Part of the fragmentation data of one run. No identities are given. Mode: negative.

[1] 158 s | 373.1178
59.0150 (100), 129.0527 (67), 263.1618 (33)

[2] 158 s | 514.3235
61.9887 (100), 165.0504 (15), 269.0802 (15), 315.1073 (15), 346.1286 (15)

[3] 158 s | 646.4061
157.0745 (9), 157.0885 (18), 171.0999 (46), 172.1031 (9), 185.1224 (18), 224.0737 (9), 253.2076 (9), 255.2330 (100), 255.2509 (18), 256.2329 (9), 281.2418 (9), 462.2934 (9), 480.2995 (9), 506.3002 (9), 634.3938 (46), 646.4125 (18)

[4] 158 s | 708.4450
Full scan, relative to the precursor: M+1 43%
59.0118 (3), 171.1036 (37), 185.1166 (6), 255.2330 (17), 480.3118 (4), 634.3442 (3), 634.3938 (100), 635.4064 (9), 648.4111 (26), 649.3846 (2), 649.4205 (2), 649.4456 (2)

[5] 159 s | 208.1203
59.0118 (33), 61.9865 (33), 79.9500 (33), 83.0399 (33), 94.9774 (33), 122.9772 (100)

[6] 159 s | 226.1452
42.0008 (21), 61.9887 (100), 158.0657 (21)

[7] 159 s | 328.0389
61.9876 (75), 61.9920 (25), 74.0209 (25), 110.0196 (25), 111.0211 (100), 126.9764 (100)

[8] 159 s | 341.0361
59.0128 (100), 94.9747 (100), 96.9817 (100), 110.0240 (100), 111.0211 (100), 134.0583 (100), 170.9915 (100), 185.0153 (100), 200.0486 (100), 223.0715 (100), 281.2418 (100)

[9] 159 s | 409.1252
59.0161 (18), 61.9876 (9), 103.0531 (9), 147.0486 (46), 165.0540 (100), 241.0638 (9)

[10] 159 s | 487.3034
147.0452 (100), 165.0504 (100), 200.0506 (50), 243.0553 (50), 243.0707 (50)

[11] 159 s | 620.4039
157.0815 (100), 241.2143 (50), 255.2128 (50), 620.4037 (50)

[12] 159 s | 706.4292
171.1018 (40), 185.1128 (40), 185.1243 (20), 243.1890 (40), 253.2099 (40), 255.2285 (40), 271.2212 (20), 620.3828 (40), 620.4072 (20), 620.4352 (20), 632.3923 (100), 633.3785 (20), 633.3962 (20), 646.3983 (20)

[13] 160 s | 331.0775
59.0139 (50), 61.9876 (25), 87.0095 (100), 96.9195 (25)

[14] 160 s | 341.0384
42.0017 (100), 59.0107 (50), 61.9854 (50), 87.0095 (100), 91.0544 (50), 94.9788 (50), 110.0196 (50), 111.0182 (100), 140.0341 (50), 176.9685 (100), 180.0530 (50), 207.9961 (50), 216.9855 (50), 243.0531 (50)

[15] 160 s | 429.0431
42.0008 (33), 59.0128 (100), 59.0182 (33), 61.9887 (33), 74.0076 (33), 111.0197 (33), 133.0029 (33), 152.9998 (33), 165.0558 (33), 192.0397 (33), 214.9989 (67), 265.0434 (67), 317.0508 (33), 341.0808 (33), 347.0494 (100)

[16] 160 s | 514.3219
61.9887 (100), 155.0435 (10), 215.0072 (5), 269.0895 (10), 270.0862 (5), 301.1014 (5), 301.1282 (5), 302.0921 (5), 302.1263 (5), 339.1684 (5), 345.1333 (5), 346.1286 (5), 382.0286 (5), 429.0811 (5)

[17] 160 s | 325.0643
41.9990 (14), 59.0096 (14), 80.9166 (62), 82.0276 (7), 92.9277 (7), 99.0070 (7), 110.0255 (100), 111.0197 (21), 111.0286 (7), 113.0259 (7), 122.0254 (21), 124.0031 (14), 140.0390 (14), 147.0128 (7), 152.0332 (21), 175.0056 (7), 183.0538 (7), 198.0919 (7), 200.0546 (21), 225.0992 (7), 236.0742 (14), 236.0937 (7), 243.0488 (14), 243.0685 (14), 281.0816 (14)

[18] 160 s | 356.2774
61.9876 (25), 72.0062 (25), 74.0221 (50), 116.0303 (25), 116.0409 (25), 129.0559 (25), 130.0876 (25), 134.0469 (100), 148.0368 (25), 204.0673 (25), 270.2178 (25), 321.0944 (25)

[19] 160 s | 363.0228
59.0128 (100), 61.9909 (100), 94.9199 (50), 110.0270 (100), 111.0123 (50), 140.0374 (50), 281.2418 (50)

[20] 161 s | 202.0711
61.9854 (50), 99.9206 (50), 116.9296 (100), 164.8356 (100), 166.8369 (50)

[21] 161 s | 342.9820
59.0118 (50), 61.9843 (50), 74.0197 (50), 92.9304 (100), 100.0344 (50), 100.9331 (50), 207.0852 (50)

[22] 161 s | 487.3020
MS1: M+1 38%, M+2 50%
92.9263 (50), 243.0641 (50), 487.2967 (100)

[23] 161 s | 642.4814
642.4424 (50), 642.4638 (100), 642.4959 (100), 642.5101 (50)

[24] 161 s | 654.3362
44.9936 (33), 92.9236 (33), 168.0443 (33), 283.2437 (33), 327.2242 (67), 487.2812 (33), 580.3303 (100), 616.3226 (33), 642.4674 (33), 642.4888 (33)

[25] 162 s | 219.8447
59.0118 (100), 116.9250 (100), 177.0358 (100)

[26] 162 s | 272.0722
61.9876 (50), 88.0388 (100), 236.0958 (50)

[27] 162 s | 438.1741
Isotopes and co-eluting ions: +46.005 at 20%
88.0375 (100), 92.9317 (100), 152.8903 (100), 182.1254 (100), 187.0853 (100), 213.0584 (100), 258.1461 (100), 352.1462 (100), 372.1702 (100)

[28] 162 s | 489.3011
94.9240 (100), 372.1811 (100), 384.1352 (100)

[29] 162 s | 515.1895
61.9876 (50), 92.9263 (50), 155.0453 (50), 269.0918 (50), 301.1063 (100), 345.1385 (50)

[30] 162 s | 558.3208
168.0479 (25), 224.0737 (25), 255.2262 (25), 281.2489 (100), 303.2337 (25), 305.2508 (50), 389.1777 (50), 391.1511 (25), 506.3255 (100)

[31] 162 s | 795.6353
92.9277 (12), 168.0479 (2), 281.2489 (2), 282.2489 (2), 685.5345 (2), 687.5374 (100), 688.5436 (11), 744.5465 (5), 745.5552 (18), 795.6244 (18)

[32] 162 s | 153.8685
66.0354 (100)

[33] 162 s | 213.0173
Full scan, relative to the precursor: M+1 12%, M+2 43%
71.0105 (20), 92.0183 (20), 94.9254 (100), 94.9774 (20), 96.9195 (20), 107.0291 (40), 134.0421 (80)

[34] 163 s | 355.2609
88.0362 (50), 96.9195 (50), 101.0729 (50), 134.0486 (50), 134.0583 (100), 154.1577 (50), 266.2091 (50)

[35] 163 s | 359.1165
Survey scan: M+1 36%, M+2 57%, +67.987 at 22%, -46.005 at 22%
46.9947 (100), 59.0107 (100), 111.0493 (100), 134.0502 (100), 148.0385 (100), 151.0334 (100), 223.1786 (100), 229.1034 (100), 267.1682 (100), 321.0818 (100)

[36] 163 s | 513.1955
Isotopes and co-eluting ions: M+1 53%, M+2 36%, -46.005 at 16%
155.0435 (50), 255.1679 (25), 267.1729 (25), 301.1111 (100), 313.0951 (25), 345.1333 (50), 345.1490 (50), 389.1610 (25), 469.2348 (25)

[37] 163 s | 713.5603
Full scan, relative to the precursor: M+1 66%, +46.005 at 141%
155.0400 (20), 301.1185 (40), 345.1307 (20), 661.5258 (20), 713.5588 (100)

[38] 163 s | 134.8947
83.9321 (3), 97.9360 (3), 99.9261 (100), 108.0432 (3)

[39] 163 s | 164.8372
59.0117 (20), 72.9944 (40), 74.0015 (20), 77.0369 (20), 93.0387 (40), 99.9275 (40), 101.0389 (60), 103.0587 (100), 117.0298 (20), 119.0525 (60), 121.0323 (60), 147.0433 (20), 164.8354 (20)

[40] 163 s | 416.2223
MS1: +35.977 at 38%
94.9239 (40), 130.0874 (40), 134.0468 (20), 140.0672 (20), 148.8652 (20), 152.8779 (20), 199.0718 (20), 199.1788 (20), 226.0845 (20), 227.0723 (100), 304.0904 (20), 416.2175 (60)

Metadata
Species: Homo sapiens
Acquired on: ABI Sciex 6600 TripleTOF
Preparation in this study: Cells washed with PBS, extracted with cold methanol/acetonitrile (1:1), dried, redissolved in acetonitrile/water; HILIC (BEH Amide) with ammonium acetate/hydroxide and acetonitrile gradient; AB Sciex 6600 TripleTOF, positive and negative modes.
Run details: material: Cultured cells; strain: PLC/PRF/5 (PLC) hepatocellular carcinoma cell line; genotype: wild type; chromatography: HILIC; ACQUITY UPLC BEH Amide (100 x 2.1mm,1.7um)
Project: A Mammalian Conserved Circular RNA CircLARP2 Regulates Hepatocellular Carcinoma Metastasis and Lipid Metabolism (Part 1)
